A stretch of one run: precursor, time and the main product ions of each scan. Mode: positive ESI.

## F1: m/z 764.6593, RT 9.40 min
{137.080, 18}
{267.048, 12}
{283.149, 100}
{284.148, 45}
{336.960, 17}
{364.990, 18}
{380.107, 13}
{462.099, 17}
{466.086, 13}
{485.102, 15}
{525.137, 21}
{761.191, 14}
{762.278, 26}
{762.335, 34}

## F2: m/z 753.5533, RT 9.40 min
{135.049, 9}
{309.154, 100}
{310.160, 30}
{311.152, 12}
{336.969, 10}
{364.990, 15}
{412.212, 10}
{749.249, 9}
{750.330, 9}
{750.720, 11}
{751.259, 23}
{751.296, 30}
{751.390, 9}
{751.724, 11}

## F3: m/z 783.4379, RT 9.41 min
{115.992, 8}
{148.002, 8}
{212.990, 10}
{336.831, 100}
{337.830, 19}
{346.910, 8}
{442.980, 8}
{500.874, 10}
{502.888, 10}
{778.937, 8}
{779.953, 8}
{780.016, 10}
{780.967, 11}
{781.011, 25}

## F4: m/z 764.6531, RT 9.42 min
{200.998, 16}
{283.034, 100}
{284.033, 41}
{307.020, 16}
{316.030, 12}
{342.946, 14}
{358.743, 11}
{364.839, 14}
{427.947, 17}
{760.916, 16}
{761.010, 20}
{762.024, 12}
{762.061, 36}
{762.973, 20}

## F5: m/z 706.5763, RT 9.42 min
{162.943, 4}
{283.034, 5}
{309.033, 4}
{323.033, 5}
{364.842, 100}
{365.843, 20}
{704.940, 6}

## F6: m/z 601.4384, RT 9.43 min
{109.011, 16}
{150.987, 17}
{182.952, 24}
{278.968, 34}
{294.948, 29}
{295.952, 16}
{296.960, 19}
{316.917, 30}
{317.918, 25}
{364.842, 100}
{365.842, 30}
{411.023, 27}
{597.968, 19}
{598.986, 24}

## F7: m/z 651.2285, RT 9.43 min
{206.970, 9}
{210.958, 5}
{260.890, 6}
{294.950, 8}
{336.833, 100}
{337.836, 20}
{338.835, 8}
{378.938, 18}
{379.942, 9}
{564.042, 5}
{647.482, 6}
{648.944, 26}
{649.031, 6}
{649.466, 10}

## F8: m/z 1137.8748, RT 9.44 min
{106.999, 8}
{111.028, 8}
{187.000, 10}
{244.923, 8}
{300.932, 9}
{309.029, 100}
{310.033, 14}
{336.828, 11}
{346.936, 10}
{600.971, 9}
{690.479, 8}
{825.004, 8}
{1134.953, 11}
{1135.964, 58}

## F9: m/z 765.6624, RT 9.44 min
{232.882, 9}
{232.989, 13}
{272.965, 10}
{283.034, 100}
{284.037, 29}
{322.925, 12}
{323.025, 9}
{423.020, 11}
{747.031, 9}
{761.944, 11}
{762.951, 16}
{763.020, 10}
{763.924, 15}
{764.043, 73}

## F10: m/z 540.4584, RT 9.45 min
{98.963, 8}
{111.031, 6}
{132.995, 6}
{174.971, 15}
{192.967, 50}
{193.972, 11}
{210.963, 100}
{211.967, 11}
{238.970, 7}
{239.976, 6}
{250.049, 9}
{251.059, 10}
{336.832, 6}
{522.065, 14}

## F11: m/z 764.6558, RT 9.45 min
{118.990, 15}
{213.985, 15}
{227.013, 10}
{283.035, 100}
{284.038, 31}
{307.009, 12}
{322.972, 9}
{364.839, 15}
{396.054, 9}
{544.980, 9}
{760.942, 17}
{762.025, 21}
{762.940, 12}
{763.035, 11}

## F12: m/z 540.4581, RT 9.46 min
{99.965, 5}
{104.984, 5}
{121.010, 5}
{128.956, 5}
{132.993, 7}
{146.999, 7}
{174.972, 10}
{192.966, 19}
{193.970, 8}
{210.962, 100}
{211.965, 11}
{212.962, 5}
{250.048, 6}
{522.069, 8}

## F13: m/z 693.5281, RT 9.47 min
{173.013, 62}
{204.960, 50}
{255.022, 65}
{283.036, 64}
{310.029, 49}
{380.810, 49}
{684.471, 67}
{684.957, 54}
{686.942, 49}
{689.960, 58}
{690.943, 100}
{690.999, 54}
{691.866, 58}
{691.980, 70}

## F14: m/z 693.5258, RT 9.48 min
{116.998, 81}
{173.014, 100}
{231.010, 64}
{255.027, 64}
{281.022, 49}
{283.033, 45}
{380.798, 70}
{684.467, 70}
{684.970, 93}
{685.475, 57}
{690.032, 53}
{690.964, 71}
{691.962, 75}
{692.002, 55}

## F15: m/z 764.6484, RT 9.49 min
{130.968, 10}
{213.985, 10}
{283.035, 100}
{284.039, 18}
{307.013, 27}
{308.012, 21}
{428.935, 12}
{698.903, 10}
{728.029, 10}
{729.835, 10}
{761.932, 18}
{762.032, 39}
{762.938, 21}
{763.024, 15}

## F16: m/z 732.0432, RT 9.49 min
{283.985, 11}
{297.040, 13}
{307.022, 16}
{308.973, 13}
{309.031, 100}
{310.026, 15}
{364.845, 16}
{418.903, 12}
{644.928, 17}
{645.927, 17}
{727.830, 12}
{728.005, 15}
{728.945, 31}
{729.961, 39}

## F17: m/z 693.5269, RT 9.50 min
{115.019, 45}
{116.996, 47}
{173.014, 100}
{174.018, 34}
{231.007, 61}
{232.985, 25}
{281.020, 23}
{309.029, 22}
{380.804, 33}
{684.464, 78}
{684.968, 50}
{685.476, 32}
{690.962, 22}
{691.962, 44}

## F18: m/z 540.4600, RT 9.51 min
{98.962, 10}
{104.989, 10}
{132.993, 13}
{150.990, 15}
{174.965, 15}
{176.979, 14}
{192.965, 22}
{194.979, 28}
{210.962, 100}
{211.964, 10}
{242.973, 8}
{262.897, 8}
{537.997, 12}
{538.096, 11}

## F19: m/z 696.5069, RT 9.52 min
{115.018, 22}
{116.996, 12}
{173.013, 25}
{174.993, 9}
{231.010, 5}
{270.004, 4}
{309.028, 6}
{684.469, 9}
{684.970, 11}
{692.974, 100}
{693.476, 96}
{693.978, 74}
{694.477, 22}
{694.965, 14}

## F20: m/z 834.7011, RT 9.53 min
{309.030, 100}
{310.035, 31}
{311.034, 11}
{336.832, 60}
{337.835, 16}
{364.845, 11}
{365.839, 11}
{384.906, 14}
{520.965, 15}
{830.932, 17}
{831.931, 13}
{832.020, 27}
{832.927, 21}
{833.020, 22}

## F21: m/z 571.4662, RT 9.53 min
{107.000, 4}
{136.010, 5}
{142.971, 4}
{160.965, 7}
{210.974, 5}
{260.900, 5}
{336.840, 6}
{364.840, 5}
{411.031, 100}
{412.034, 29}
{413.043, 6}
{537.032, 6}
{539.047, 4}
{569.010, 6}

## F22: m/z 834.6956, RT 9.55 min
{138.045, 8}
{201.088, 7}
{307.143, 19}
{309.155, 100}
{310.157, 25}
{311.169, 8}
{335.080, 9}
{336.972, 14}
{364.986, 10}
{668.318, 10}
{669.311, 7}
{831.278, 14}
{832.346, 9}
{832.432, 10}

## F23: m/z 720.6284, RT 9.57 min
{127.020, 12}
{137.078, 11}
{261.105, 12}
{283.036, 11}
{283.148, 100}
{284.152, 60}
{307.141, 23}
{309.154, 13}
{310.151, 14}
{380.949, 14}
{428.915, 11}
{465.203, 11}
{717.198, 14}
{717.256, 18}

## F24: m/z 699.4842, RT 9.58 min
{163.011, 11}
{173.082, 6}
{214.068, 5}
{231.100, 4}
{309.154, 15}
{369.117, 4}
{687.221, 5}
{687.730, 5}
{695.731, 63}
{696.232, 100}
{696.736, 55}
{697.237, 17}
{697.738, 11}

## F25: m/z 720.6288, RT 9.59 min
{95.047, 10}
{145.042, 12}
{165.022, 12}
{173.083, 13}
{283.148, 100}
{284.154, 23}
{285.155, 9}
{307.138, 25}
{309.156, 14}
{501.184, 11}
{683.287, 10}
{717.232, 12}
{717.318, 13}
{718.334, 21}

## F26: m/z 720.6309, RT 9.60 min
{173.155, 15}
{174.155, 16}
{283.263, 100}
{284.263, 32}
{307.262, 44}
{308.269, 20}
{308.302, 10}
{381.105, 13}
{385.797, 10}
{501.386, 19}
{683.577, 17}
{717.533, 13}
{718.617, 29}
{720.631, 71}

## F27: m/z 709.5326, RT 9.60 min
{309.279, 17}
{365.135, 100}
{366.140, 26}
{367.140, 5}
{707.572, 6}
{709.530, 8}

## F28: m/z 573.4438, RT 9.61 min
{151.078, 5}
{153.162, 5}
{205.147, 5}
{261.107, 8}
{261.143, 13}
{261.183, 5}
{303.229, 5}
{337.104, 15}
{365.135, 7}
{397.360, 4}
{537.250, 4}
{571.447, 6}
{571.486, 6}
{573.445, 100}

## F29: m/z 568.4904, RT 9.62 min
{109.063, 18}
{109.097, 14}
{119.086, 29}
{137.090, 17}
{139.074, 18}
{145.100, 22}
{151.073, 100}
{152.080, 17}
{155.103, 25}
{163.111, 16}
{181.119, 24}
{221.151, 85}
{239.165, 25}
{283.262, 19}

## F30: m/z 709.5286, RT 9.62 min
{309.277, 24}
{310.278, 7}
{365.134, 100}
{366.137, 24}
{709.532, 14}

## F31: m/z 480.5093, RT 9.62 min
{95.085, 8}
{112.090, 7}
{114.128, 8}
{137.095, 8}
{141.113, 9}
{163.068, 7}
{177.161, 8}
{183.206, 10}
{239.153, 8}
{256.259, 7}
{267.262, 9}
{329.837, 8}
{435.372, 13}
{480.511, 100}

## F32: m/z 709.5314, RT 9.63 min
{309.277, 25}
{310.279, 5}
{365.134, 100}
{366.137, 34}
{367.138, 5}
{709.531, 22}

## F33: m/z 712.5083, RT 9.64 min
{309.277, 100}
{310.281, 57}
{311.284, 8}
{312.287, 8}
{365.133, 32}
{366.137, 16}
{367.141, 41}
{393.343, 7}
{403.239, 8}
{708.625, 9}
{709.531, 51}
{710.031, 57}
{710.534, 34}
{712.518, 41}

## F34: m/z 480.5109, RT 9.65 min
{112.088, 7}
{141.112, 19}
{158.964, 9}
{184.106, 9}
{195.121, 9}
{223.057, 8}
{256.266, 20}
{257.256, 10}
{283.176, 7}
{326.334, 8}
{337.109, 11}
{450.317, 9}
{463.448, 7}
{480.510, 100}

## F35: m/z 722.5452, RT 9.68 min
{157.122, 7}
{209.113, 7}
{283.263, 100}
{284.267, 14}
{307.261, 12}
{308.267, 8}
{381.110, 10}
{429.288, 7}
{719.551, 10}
{719.626, 17}
{719.871, 7}
{719.992, 7}
{720.629, 53}
{722.547, 43}

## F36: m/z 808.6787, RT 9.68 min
{95.087, 5}
{133.095, 8}
{141.117, 6}
{283.261, 52}
{284.266, 10}
{337.103, 7}
{351.206, 5}
{386.308, 6}
{525.315, 5}
{776.443, 5}
{804.643, 7}
{805.666, 6}
{806.672, 9}
{808.684, 100}

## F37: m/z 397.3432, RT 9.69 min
{107.079, 6}
{108.052, 6}
{122.105, 6}
{145.102, 13}
{159.117, 10}
{173.134, 6}
{175.114, 6}
{195.122, 6}
{205.158, 5}
{227.098, 6}
{229.197, 6}
{241.201, 5}
{395.364, 21}
{397.344, 100}

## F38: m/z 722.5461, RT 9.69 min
{115.109, 7}
{173.153, 10}
{283.262, 100}
{284.265, 23}
{285.268, 7}
{307.261, 8}
{308.262, 9}
{309.272, 7}
{715.031, 7}
{719.619, 11}
{720.501, 7}
{720.560, 13}
{720.633, 60}
{722.547, 98}

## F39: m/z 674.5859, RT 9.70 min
{195.122, 15}
{281.253, 12}
{283.263, 59}
{307.262, 39}
{308.267, 17}
{309.276, 24}
{337.104, 66}
{365.134, 100}
{366.148, 22}
{639.552, 15}
{640.552, 15}
{671.518, 13}
{671.970, 17}
{672.520, 16}

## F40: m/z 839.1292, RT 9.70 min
{117.089, 35}
{173.148, 20}
{227.197, 28}
{296.251, 24}
{309.279, 42}
{310.281, 28}
{311.295, 23}
{555.365, 19}
{662.606, 58}
{680.616, 44}
{681.617, 23}
{835.702, 30}
{836.710, 37}
{839.134, 100}

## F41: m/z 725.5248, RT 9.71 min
{173.153, 15}
{175.134, 10}
{231.194, 15}
{284.269, 7}
{285.268, 7}
{381.110, 7}
{715.039, 7}
{715.533, 8}
{721.626, 8}
{722.548, 100}
{723.051, 55}
{723.554, 52}
{723.635, 7}
{725.530, 53}

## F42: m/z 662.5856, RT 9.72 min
{153.086, 11}
{227.200, 33}
{255.230, 35}
{283.264, 84}
{284.261, 15}
{309.284, 15}
{310.269, 15}
{365.134, 14}
{619.467, 24}
{620.462, 19}
{659.465, 13}
{659.594, 19}
{660.477, 11}
{662.592, 100}

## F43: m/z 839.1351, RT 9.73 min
{115.113, 18}
{173.151, 18}
{175.132, 18}
{227.201, 35}
{233.174, 16}
{309.278, 34}
{310.281, 24}
{662.601, 12}
{663.603, 12}
{680.622, 13}
{835.700, 31}
{836.700, 16}
{837.604, 16}
{839.138, 100}

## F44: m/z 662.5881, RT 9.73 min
{153.127, 12}
{227.200, 27}
{231.192, 13}
{243.181, 11}
{255.229, 33}
{269.716, 11}
{283.262, 100}
{284.265, 22}
{296.928, 13}
{361.233, 11}
{620.477, 15}
{659.512, 13}
{660.533, 16}
{662.589, 60}

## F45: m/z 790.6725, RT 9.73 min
{95.084, 6}
{109.104, 6}
{111.118, 6}
{177.106, 6}
{307.264, 8}
{308.278, 10}
{309.277, 60}
{310.283, 20}
{311.293, 7}
{439.973, 7}
{591.445, 7}
{787.580, 8}
{788.662, 14}
{790.676, 100}

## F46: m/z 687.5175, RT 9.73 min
{233.176, 9}
{247.240, 8}
{255.233, 12}
{283.261, 10}
{291.163, 8}
{305.151, 8}
{309.278, 100}
{310.280, 29}
{361.200, 8}
{363.259, 8}
{377.221, 7}
{684.517, 10}
{685.499, 19}
{687.520, 53}

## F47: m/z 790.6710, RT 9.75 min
{95.099, 6}
{117.090, 6}
{121.098, 10}
{173.145, 10}
{183.106, 7}
{194.131, 6}
{253.181, 7}
{307.261, 9}
{309.276, 88}
{310.281, 16}
{337.097, 7}
{365.128, 9}
{788.651, 18}
{790.674, 100}

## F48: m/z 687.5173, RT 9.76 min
{133.084, 5}
{135.118, 6}
{307.272, 5}
{309.278, 90}
{310.283, 12}
{327.222, 5}
{403.240, 5}
{411.363, 9}
{683.535, 5}
{684.447, 5}
{684.542, 8}
{684.583, 11}
{685.502, 10}
{687.520, 100}

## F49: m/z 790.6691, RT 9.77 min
{129.064, 5}
{135.001, 5}
{306.229, 6}
{307.261, 7}
{309.276, 100}
{310.284, 22}
{337.089, 6}
{547.466, 6}
{776.637, 8}
{787.551, 8}
{787.589, 8}
{788.555, 10}
{788.653, 28}
{790.674, 79}

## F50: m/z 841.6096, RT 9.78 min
{115.112, 9}
{117.092, 8}
{173.151, 24}
{174.156, 9}
{227.198, 8}
{231.193, 17}
{232.196, 8}
{337.113, 9}
{365.135, 16}
{838.145, 9}
{838.633, 71}
{839.136, 100}
{839.641, 83}
{841.614, 69}

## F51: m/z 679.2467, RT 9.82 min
{283.260, 5}
{337.103, 48}
{338.107, 10}
{365.135, 100}
{366.139, 21}
{676.609, 5}

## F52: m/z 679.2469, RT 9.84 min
{283.261, 5}
{337.103, 47}
{338.107, 11}
{365.134, 100}
{366.137, 25}
{676.608, 5}

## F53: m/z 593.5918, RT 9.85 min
{175.135, 14}
{231.128, 9}
{240.051, 8}
{251.125, 16}
{309.326, 27}
{310.257, 9}
{310.310, 100}
{311.310, 22}
{327.338, 13}
{337.104, 12}
{343.134, 9}
{365.140, 13}
{591.478, 12}
{593.598, 55}

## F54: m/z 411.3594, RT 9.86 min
{107.084, 6}
{109.100, 6}
{132.984, 6}
{135.008, 5}
{143.081, 7}
{162.141, 6}
{163.147, 5}
{203.181, 5}
{204.180, 6}
{242.930, 6}
{275.273, 10}
{353.310, 6}
{393.343, 6}
{411.360, 100}

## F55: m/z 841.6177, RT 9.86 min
{117.088, 22}
{173.153, 28}
{231.190, 20}
{280.262, 13}
{337.104, 14}
{365.135, 14}
{433.343, 23}
{664.623, 23}
{838.634, 100}
{839.136, 88}
{839.561, 14}
{839.640, 61}
{839.756, 13}
{841.615, 93}

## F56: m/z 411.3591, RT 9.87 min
{91.050, 4}
{107.079, 4}
{107.965, 3}
{111.118, 3}
{133.102, 3}
{135.119, 3}
{161.092, 5}
{163.148, 4}
{175.107, 3}
{275.269, 11}
{276.272, 6}
{277.914, 4}
{366.408, 4}
{411.361, 100}

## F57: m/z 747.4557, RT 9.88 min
{122.107, 5}
{133.100, 12}
{269.079, 5}
{270.974, 10}
{294.934, 6}
{309.277, 16}
{337.104, 100}
{338.106, 27}
{338.330, 7}
{339.108, 6}
{448.374, 7}
{610.778, 6}
{745.520, 6}
{745.627, 15}

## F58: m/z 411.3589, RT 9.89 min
{93.068, 4}
{123.115, 4}
{149.099, 4}
{150.102, 4}
{161.097, 5}
{163.114, 4}
{163.145, 10}
{225.164, 4}
{226.895, 4}
{251.117, 5}
{275.268, 10}
{304.978, 4}
{330.094, 4}
{411.360, 100}

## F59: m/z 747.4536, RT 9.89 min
{109.100, 8}
{135.002, 13}
{233.179, 9}
{255.016, 9}
{271.953, 9}
{309.279, 20}
{310.279, 12}
{337.103, 100}
{337.172, 9}
{338.106, 29}
{339.116, 13}
{407.264, 9}
{744.487, 9}
{744.652, 10}

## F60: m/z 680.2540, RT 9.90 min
{337.103, 48}
{338.109, 12}
{365.135, 100}
{366.138, 24}
{367.135, 9}
{677.608, 4}

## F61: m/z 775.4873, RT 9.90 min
{255.172, 7}
{261.107, 7}
{304.311, 9}
{305.207, 7}
{309.273, 9}
{365.136, 100}
{366.142, 33}
{366.252, 8}
{367.141, 9}
{470.809, 7}
{555.013, 8}
{569.002, 7}
{580.977, 7}
{616.921, 8}

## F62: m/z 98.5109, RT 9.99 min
{89.005, 100}
{90.006, 87}

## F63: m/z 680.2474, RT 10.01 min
{337.105, 46}
{338.106, 12}
{365.135, 100}
{366.138, 26}
{367.138, 6}

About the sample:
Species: Homo sapiens
Instrument: maXis
Study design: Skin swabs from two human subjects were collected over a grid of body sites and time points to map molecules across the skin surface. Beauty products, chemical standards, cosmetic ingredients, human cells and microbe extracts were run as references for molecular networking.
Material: skin swab
Study: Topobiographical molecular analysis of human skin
